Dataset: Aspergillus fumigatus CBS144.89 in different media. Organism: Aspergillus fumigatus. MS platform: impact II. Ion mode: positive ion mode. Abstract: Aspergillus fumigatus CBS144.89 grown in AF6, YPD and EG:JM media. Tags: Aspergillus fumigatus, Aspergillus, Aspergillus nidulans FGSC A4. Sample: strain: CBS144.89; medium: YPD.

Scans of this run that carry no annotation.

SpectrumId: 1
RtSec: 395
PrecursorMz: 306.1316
mz: [130.9178, 132.9348, 148.9299, 154.0451, 156.0756, 158.0908, 158.1124, 158.9251, 166.9404, 168.0605, 172.1075, 176.0646, 176.9268, 182.0916, 184.1057, 186.0865, 194.9362, 200.1022, 202.0809, 202.1541, 204.0966, 204.9318, 208.0936, 210.0860, 212.9466, 228.0979, 229.1018, 246.1093]
height: [10, 12, 13, 11, 18, 29, 10, 13, 10, 9, 9, 8, 13, 22, 10, 52, 35, 32, 11, 8, 16, 40, 8, 28, 9, 100, 16, 12]

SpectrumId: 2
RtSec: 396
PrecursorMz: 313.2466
mz: [132.0960, 138.0498, 138.0853, 152.1004, 154.1536, 155.1007, 155.1574, 156.0967, 156.1327, 166.0825, 166.1168, 168.0747, 180.0763, 189.0602, 192.0495, 194.1124, 198.1226, 199.1277, 200.1601, 201.1635, 202.1660, 210.0869, 211.0484, 212.1972, 225.0607, 243.0713, 267.0745, 268.1303]
height: [4, 5, 3, 3, 64, 2, 6, 4, 3, 2, 3, 4, 2, 3, 4, 2, 5, 2, 100, 14, 3, 2, 3, 2, 4, 2, 3, 3]

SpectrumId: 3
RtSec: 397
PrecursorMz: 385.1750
mz: [194.1124, 197.1241, 230.1141, 239.2083, 240.2122, 242.1134, 251.1352, 265.1515, 267.2034, 268.2081, 279.1312, 279.2032, 285.2145, 311.1574, 339.1895, 343.1646, 354.2030, 357.0891, 358.1623, 365.1665, 367.1851, 369.1794, 382.1648, 382.2316, 383.1236, 383.1750, 383.2302, 385.1746]
height: [2, 3, 3, 24, 4, 4, 2, 2, 22, 3, 16, 4, 3, 2, 3, 2, 4, 5, 3, 2, 2, 8, 3, 11, 5, 4, 4, 100]

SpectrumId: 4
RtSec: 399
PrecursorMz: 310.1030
mz: [132.0639, 133.0711, 149.0656, 150.0496, 150.0862, 152.0999, 154.1534, 161.0659, 164.8676, 166.1174, 191.0758, 193.0925, 194.1121, 200.1598, 201.1639, 203.1490, 204.0978, 209.0683, 228.0960, 233.1245, 233.1575, 234.1086, 237.1567, 247.1400, 265.1510, 279.1681, 283.1617, 307.1641]
height: [6, 6, 6, 9, 7, 6, 61, 10, 6, 9, 6, 31, 6, 100, 9, 6, 7, 6, 6, 5, 6, 6, 6, 6, 6, 15, 6, 13]

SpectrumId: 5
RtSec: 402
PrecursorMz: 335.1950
mz: [148.1066, 160.1072, 165.0609, 166.1181, 175.1188, 176.1023, 178.0810, 178.1168, 180.0976, 182.0916, 193.1293, 194.1125, 207.1455, 221.1242, 231.1809, 232.1077, 233.1246, 235.1400, 249.1198, 251.1365, 261.1206, 261.1932, 279.1316, 280.1350, 289.1888, 307.1992, 308.2030, 335.1951]
height: [31, 10, 19, 8, 8, 15, 9, 13, 9, 6, 16, 6, 12, 30, 6, 9, 7, 23, 8, 6, 10, 26, 30, 7, 10, 100, 21, 46]

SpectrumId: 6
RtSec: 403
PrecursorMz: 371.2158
mz: [138.0487, 159.0386, 178.0807, 180.0962, 181.1292, 192.0971, 194.1126, 198.1074, 211.0564, 212.1238, 224.1246, 225.1928, 226.1166, 226.1401, 229.0682, 236.0912, 261.0612, 263.0789, 265.0936, 281.0900, 291.0747, 295.1077, 305.0884, 309.0850, 313.1156, 323.0995, 329.2030, 342.1317]
height: [23, 23, 54, 69, 19, 19, 48, 24, 61, 54, 19, 23, 19, 100, 23, 19, 21, 28, 31, 39, 39, 52, 21, 77, 32, 41, 20, 41]

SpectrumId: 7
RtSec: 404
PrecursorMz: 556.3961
mz: [154.1172, 171.1441, 172.1465, 182.1503, 188.1593, 192.0616, 199.1764, 220.0562, 265.1148, 275.1359, 305.2179, 306.2055, 309.1779, 311.2299, 323.2309, 324.2169, 333.2522, 341.2432, 342.2446, 343.1415, 351.2637, 352.2473, 369.2740, 396.2069, 552.3091, 553.2602, 553.3152, 554.2998]
height: [42, 100, 8, 6, 17, 10, 17, 9, 6, 10, 7, 7, 7, 6, 30, 6, 15, 16, 7, 6, 18, 6, 20, 6, 12, 7, 6, 6]

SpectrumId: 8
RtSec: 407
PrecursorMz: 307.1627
mz: [133.0702, 134.0537, 144.0756, 148.0706, 149.1024, 150.0857, 152.1016, 161.0661, 162.0493, 164.1022, 165.0616, 165.0971, 176.0394, 177.0971, 179.0771, 188.1397, 192.0487, 193.0923, 194.0946, 203.1497, 204.0989, 221.1030, 246.1101, 247.1414, 279.1674, 280.1706, 283.1065, 307.1642]
height: [58, 15, 26, 39, 24, 33, 44, 31, 20, 32, 15, 33, 26, 16, 19, 14, 70, 100, 30, 19, 33, 17, 19, 61, 59, 21, 14, 67]

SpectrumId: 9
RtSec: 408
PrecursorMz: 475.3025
mz: [154.1544, 198.1101, 200.1596, 214.1759, 226.1192, 228.0983, 228.1349, 230.1347, 231.1407, 236.1610, 251.1353, 254.1503, 255.1526, 264.1567, 267.2407, 286.1041, 309.0839, 313.1507, 314.1028, 314.1725, 323.1977, 325.1746, 329.1476, 330.1450, 372.0493, 378.2004, 440.1821, 473.2049]
height: [21, 16, 14, 25, 24, 20, 32, 100, 13, 24, 17, 36, 19, 13, 31, 13, 33, 21, 15, 19, 19, 14, 14, 15, 16, 14, 15, 22]

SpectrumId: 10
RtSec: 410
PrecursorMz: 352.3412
mz: [120.0756, 121.0804, 138.0856, 140.0647, 148.1066, 152.0663, 156.1334, 162.0872, 166.0806, 176.1026, 178.1186, 180.0765, 190.1175, 191.1133, 192.0971, 194.1138, 198.1079, 203.0780, 204.0967, 205.1292, 208.1294, 212.1224, 224.0911, 226.0822, 236.1243, 251.1367, 254.1140, 289.1892]
height: [100, 27, 16, 16, 28, 17, 19, 22, 19, 43, 23, 52, 21, 26, 25, 41, 36, 29, 16, 71, 74, 16, 21, 72, 20, 16, 18, 27]

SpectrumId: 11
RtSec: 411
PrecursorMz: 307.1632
mz: [133.0689, 133.0963, 146.0910, 150.0864, 152.1015, 161.0659, 163.0823, 165.0970, 174.0855, 177.0665, 177.1608, 178.0815, 188.1410, 189.0609, 193.0926, 201.1332, 203.1489, 206.0779, 207.1464, 218.1517, 233.1604, 235.1181, 246.1091, 247.1061, 247.1417, 251.0682, 279.1667, 307.1614]
height: [28, 21, 31, 36, 68, 62, 21, 32, 25, 19, 18, 21, 28, 37, 74, 19, 20, 35, 20, 21, 22, 19, 18, 22, 100, 25, 82, 49]

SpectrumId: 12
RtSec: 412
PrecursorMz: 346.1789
mz: [120.0751, 155.1013, 166.0810, 166.9399, 176.9668, 180.0957, 184.0716, 186.0863, 187.0824, 190.1167, 191.1137, 204.0971, 204.9304, 205.1290, 210.0874, 219.1095, 224.0999, 226.1199, 231.1099, 232.1086, 233.1119, 234.1143, 234.1453, 240.1350, 240.2269, 241.2314, 281.0888, 346.1792]
height: [6, 2, 2, 1, 2, 1, 1, 6, 1, 3, 14, 3, 1, 6, 1, 1, 1, 1, 2, 100, 16, 2, 1, 1, 2, 1, 1, 36]

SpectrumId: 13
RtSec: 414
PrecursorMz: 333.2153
mz: [120.0760, 121.0951, 139.1063, 140.1379, 149.0909, 149.1261, 152.0654, 155.1014, 156.0746, 166.0824, 167.1380, 168.0959, 174.0873, 186.1439, 187.1465, 188.1380, 192.1344, 220.1293, 222.1199, 223.1025, 224.1607, 234.1449, 235.1481, 243.2080, 261.2192, 290.1857, 295.1925, 307.1990]
height: [23, 19, 18, 32, 17, 23, 26, 20, 24, 14, 18, 17, 17, 100, 17, 65, 23, 14, 15, 14, 42, 95, 18, 15, 16, 16, 15, 39]

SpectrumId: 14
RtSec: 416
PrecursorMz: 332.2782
mz: [119.0800, 121.0956, 123.1106, 131.0795, 135.1112, 137.0902, 139.1064, 140.1383, 149.0909, 151.1062, 153.1230, 155.1016, 159.1113, 167.1388, 169.1170, 172.0705, 173.1271, 174.1232, 179.1386, 186.1455, 220.1285, 223.1037, 224.1609, 232.0963, 234.1453, 243.2071, 261.2188, 307.2007]
height: [30, 31, 36, 44, 51, 31, 30, 31, 44, 27, 33, 95, 37, 55, 68, 28, 35, 27, 45, 100, 29, 37, 34, 27, 57, 50, 63, 69]

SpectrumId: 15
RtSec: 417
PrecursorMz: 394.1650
mz: [140.1381, 149.0180, 155.0673, 156.0754, 168.0762, 185.0809, 214.0825, 221.1244, 224.1251, 230.1346, 234.1457, 244.1093, 246.1239, 258.1244, 259.1277, 260.1405, 265.1520, 270.1246, 270.1455, 284.1413, 288.1364, 292.1322, 304.1313, 305.1332, 316.1313, 330.1466, 334.1423, 335.1455]
height: [16, 37, 16, 30, 25, 16, 23, 16, 22, 17, 18, 16, 43, 44, 15, 23, 27, 19, 45, 17, 61, 53, 100, 33, 42, 46, 55, 20]

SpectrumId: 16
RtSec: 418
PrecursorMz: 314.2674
mz: [109.0700, 124.1074, 138.1223, 139.1243, 154.0597, 154.1172, 154.1527, 154.9982, 155.1014, 156.0763, 165.1341, 166.1368, 167.1406, 170.0767, 172.0708, 172.1287, 179.9253, 182.0910, 184.0709, 188.0641, 205.1290, 210.0884, 224.1033, 233.0903, 239.0788, 283.1996, 284.2024, 285.2059]
height: [17, 19, 100, 30, 29, 23, 25, 17, 20, 27, 84, 46, 18, 18, 20, 19, 17, 18, 17, 18, 17, 18, 20, 19, 16, 48, 83, 26]

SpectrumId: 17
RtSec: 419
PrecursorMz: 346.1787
mz: [120.0755, 132.0955, 135.1116, 140.1375, 152.1008, 155.1022, 172.1281, 184.0714, 186.1449, 192.0967, 194.1129, 204.9314, 211.1399, 224.1021, 227.1955, 232.1082, 233.1115, 234.1134, 240.2309, 258.1272, 346.1786]
height: [1, 1, 1, 1, 1, 1, 1, 1, 3, 2, 1, 1, 2, 1, 2, 100, 17, 2, 1, 1, 92]

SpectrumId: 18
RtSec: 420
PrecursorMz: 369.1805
mz: [138.0494, 152.1015, 164.0526, 166.1177, 178.0698, 182.0916, 194.0639, 194.1123, 201.0604, 210.0875, 213.1091, 221.1236, 222.0596, 222.1085, 223.0651, 228.1351, 232.1174, 233.1252, 250.1275, 255.1104, 259.1399, 261.1207, 278.1229, 295.1768, 325.1539, 341.1843, 342.1884, 369.1799]
height: [13, 11, 29, 17, 11, 34, 13, 38, 10, 18, 11, 9, 100, 13, 14, 16, 13, 12, 24, 18, 11, 16, 26, 14, 9, 70, 23, 69]

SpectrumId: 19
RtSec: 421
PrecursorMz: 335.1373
mz: [140.1381, 166.0817, 166.1174, 166.8959, 174.1216, 182.0797, 186.1429, 192.1338, 194.1120, 215.1244, 220.1283, 224.0915, 232.0943, 234.0764, 234.1445, 235.0825, 235.1415, 245.1045, 256.1075, 261.0980, 271.1169, 278.0675, 279.0736, 279.1314, 280.2616, 307.1989, 321.1226, 333.1229]
height: [54, 51, 76, 61, 55, 63, 48, 100, 69, 45, 59, 61, 44, 44, 54, 81, 58, 88, 68, 55, 49, 48, 63, 46, 92, 94, 79, 49]

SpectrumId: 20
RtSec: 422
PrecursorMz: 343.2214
mz: [132.0968, 151.1068, 152.1016, 154.1180, 155.1012, 156.0606, 168.0961, 174.1075, 179.1377, 183.1444, 184.1273, 186.0868, 186.1229, 193.0935, 200.1041, 210.1814, 211.1398, 212.1428, 213.1184, 220.0799, 232.1082, 233.1118, 240.2279, 241.2308, 250.0933, 257.1494, 297.2856, 306.2775]
height: [17, 11, 12, 21, 35, 28, 13, 28, 14, 20, 11, 10, 14, 13, 14, 16, 53, 11, 12, 17, 100, 16, 24, 14, 11, 11, 14, 13]

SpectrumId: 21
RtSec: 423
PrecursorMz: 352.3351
mz: [140.0643, 146.0547, 152.1020, 164.0633, 164.1015, 174.0862, 180.0757, 181.0803, 187.0818, 192.0997, 192.1363, 194.1134, 196.1278, 198.0856, 200.1017, 201.0607, 207.1089, 208.1261, 221.1212, 225.1192, 227.1951, 233.1063, 251.0685, 276.1206, 289.1910, 313.1185, 327.1691, 335.1933]
height: [25, 26, 31, 27, 35, 28, 100, 26, 26, 27, 34, 63, 37, 31, 35, 31, 25, 34, 26, 27, 30, 32, 31, 26, 28, 68, 62, 28]

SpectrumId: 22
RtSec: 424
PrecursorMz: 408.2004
mz: [146.0916, 151.0815, 154.1537, 179.0769, 180.0791, 192.0972, 207.1080, 210.1092, 213.1075, 221.1243, 226.0609, 230.1346, 234.1432, 247.1053, 247.1419, 248.1241, 248.1614, 249.1626, 251.1720, 262.1161, 275.1365, 289.1514, 300.1583, 302.1712, 305.1839, 360.2266, 378.2375, 406.2330]
height: [18, 5, 11, 100, 10, 18, 10, 5, 9, 14, 6, 5, 6, 8, 7, 5, 62, 10, 6, 6, 23, 5, 6, 5, 5, 7, 6, 57]

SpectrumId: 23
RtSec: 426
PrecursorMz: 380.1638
mz: [120.0766, 131.0435, 162.0865, 166.0814, 174.0858, 192.0975, 194.1135, 204.0974, 208.0929, 216.0977, 232.1084, 233.1121, 234.1147, 245.1210, 286.1425, 289.1107, 380.1638]
height: [4, 5, 2, 2, 1, 2, 1, 1, 2, 1, 100, 19, 2, 2, 1, 1, 93]

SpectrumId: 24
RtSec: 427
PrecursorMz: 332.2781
mz: [121.0952, 135.1113, 140.1376, 141.0860, 145.0951, 148.1076, 149.0916, 155.1013, 163.1059, 177.1227, 181.1540, 183.1338, 186.1454, 187.1466, 188.1397, 192.1336, 219.2062, 233.2227, 235.1396, 243.2074, 245.1030, 246.1010, 251.2345, 261.2184, 262.2209, 279.2294, 307.2001, 317.1259]
height: [45, 32, 57, 35, 27, 29, 24, 60, 24, 21, 22, 26, 100, 28, 22, 24, 36, 28, 25, 47, 65, 23, 55, 50, 21, 20, 47, 27]

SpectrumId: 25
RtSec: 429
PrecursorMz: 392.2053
mz: [159.0751, 184.0705, 186.0865, 196.0715, 198.0866, 199.0950, 200.1021, 212.1036, 240.1342, 241.1380, 242.1146, 244.0934, 254.1509, 260.1257, 272.1596, 282.1463, 285.1331, 288.1568, 299.1488, 300.1572, 301.1607, 302.1701, 314.1731, 315.1766, 346.1983, 356.1845, 374.1953, 392.2060]
height: [4, 4, 13, 4, 4, 3, 9, 3, 10, 3, 4, 13, 6, 3, 3, 6, 13, 7, 4, 100, 22, 5, 44, 8, 3, 7, 5, 13]

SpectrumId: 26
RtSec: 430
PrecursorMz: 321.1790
mz: [134.0909, 152.1015, 162.0857, 164.0525, 164.1015, 165.0606, 174.1228, 187.1187, 189.0978, 198.0868, 203.1385, 204.1426, 207.1086, 219.1704, 220.1290, 220.1737, 222.0596, 229.1670, 233.1258, 247.1768, 251.1339, 261.1196, 262.1250, 279.1310, 280.1347, 293.1840, 294.1873, 321.1791]
height: [6, 3, 4, 12, 5, 24, 10, 4, 3, 4, 15, 3, 7, 100, 4, 19, 3, 4, 7, 10, 4, 19, 4, 68, 11, 39, 8, 17]

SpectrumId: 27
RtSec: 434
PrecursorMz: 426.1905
mz: [131.0434, 186.0868, 194.1133, 200.1020, 250.1024, 250.1774, 251.1803, 258.1236, 274.1199, 285.1779, 288.1351, 290.1512, 295.1920, 304.1315, 316.1314, 318.1142, 319.1164, 322.1409, 333.1370, 334.1421, 335.1459, 336.1548, 344.1645, 348.1583, 349.1620, 390.1685, 408.1821, 426.1926]
height: [4, 6, 4, 5, 3, 37, 7, 5, 8, 5, 6, 4, 4, 5, 5, 3, 4, 4, 5, 100, 24, 5, 3, 44, 15, 4, 6, 14]

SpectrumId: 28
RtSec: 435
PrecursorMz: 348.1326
mz: [145.0595, 163.1052, 168.0740, 186.0865, 188.1011, 188.1379, 191.0764, 207.0983, 220.1268, 222.1171, 227.1955, 232.1084, 233.1034, 234.1452, 235.1473, 238.1790, 246.0991, 247.1027, 259.1433, 261.0758, 261.1212, 274.1302, 275.1359, 281.0906, 302.1277, 330.1200, 346.1780, 348.1333]
height: [10, 12, 11, 16, 11, 60, 11, 38, 11, 11, 23, 10, 27, 100, 18, 11, 60, 13, 12, 24, 12, 29, 11, 12, 15, 10, 11, 18]

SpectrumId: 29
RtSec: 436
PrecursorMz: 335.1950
mz: [138.0491, 140.1379, 148.1066, 152.1009, 158.0913, 160.1068, 165.0608, 175.1178, 176.1020, 178.1181, 180.0963, 186.1444, 193.1290, 207.1442, 221.1239, 224.1395, 227.1965, 235.1407, 246.1327, 261.1202, 261.1939, 277.1890, 279.0740, 279.1312, 289.1889, 307.1995, 308.2029, 335.1950]
height: [9, 17, 26, 8, 6, 7, 15, 8, 17, 14, 13, 46, 15, 8, 19, 7, 36, 15, 7, 7, 24, 11, 11, 21, 8, 100, 16, 35]

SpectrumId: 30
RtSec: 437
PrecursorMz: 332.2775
mz: [137.0657, 140.1389, 148.1066, 160.1065, 165.0612, 166.1177, 175.1187, 176.1027, 178.1175, 186.1441, 188.1394, 193.1295, 194.1134, 198.1433, 205.1291, 207.1447, 221.1242, 227.1965, 231.1817, 235.1405, 246.1333, 261.1203, 261.1943, 262.1975, 279.1313, 289.1875, 307.1996, 308.2041]
height: [8, 7, 22, 6, 13, 7, 6, 11, 10, 24, 10, 11, 6, 6, 7, 9, 18, 26, 6, 17, 7, 7, 28, 6, 18, 7, 100, 19]
